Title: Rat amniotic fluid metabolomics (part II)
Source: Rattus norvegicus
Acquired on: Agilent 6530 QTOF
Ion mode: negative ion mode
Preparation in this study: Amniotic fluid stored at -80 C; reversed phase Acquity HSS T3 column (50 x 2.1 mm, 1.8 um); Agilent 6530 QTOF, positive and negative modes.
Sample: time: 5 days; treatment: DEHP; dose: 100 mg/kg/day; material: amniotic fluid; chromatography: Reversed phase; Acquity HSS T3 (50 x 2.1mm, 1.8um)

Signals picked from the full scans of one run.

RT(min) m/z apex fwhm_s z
2.74 287.088 1.6e4 10 1
2.74 241.082 5.9e3 5 1
2.80 309.109 6.2e3 4 1
2.81 174.956 1.4e4 27 -
2.81 165.032 8.8e3 7 -
2.87 117.056 1.0e4 12 1
2.96 254.079 1.8e4 7 -
2.98 414.084 6.1e3 5 1
2.98 256.078 5.3e3 7 -
2.99 172.991 6.5e4 6 1
3.24 354.078 6.5e3 25 1
3.26 517.154 5.2e3 13 -
3.27 286.091 4.2e4 24 1
3.27 218.103 1.0e6 12 1
3.27 437.214 5.5e5 4 1
3.27 459.196 1.0e5 7 1
3.27 254.080 6.9e4 8 1
3.27 276.062 1.6e4 24 1
3.27 700.288 1.1e4 5 1
3.27 694.271 1.1e4 4 1
3.27 88.041 7.6e3 14 -
3.27 348.061 7.3e3 24 -
3.27 338.049 6.0e3 24 -
3.27 527.179 5.9e3 13 -
3.28 316.071 8.1e3 13 -
3.28 521.166 7.1e3 8 1
3.30 212.002 1.3e4 7 1
3.43 174.956 1.4e4 14 -
3.49 185.043 6.6e3 12 -
3.49 257.100 6.3e3 2 -
3.49 175.010 5.7e3 12 1
3.50 117.056 4.0e4 5 1
3.54 218.103 1.8e4 8 -
3.56 271.070 2.7e4 9 -
3.57 263.037 1.2e4 8 1
3.57 203.083 3.0e5 6 1
3.57 407.173 6.0e4 5 1
3.57 429.155 3.3e4 6 1
3.57 239.060 1.3e4 6 -
3.57 241.055 1.1e4 6 1
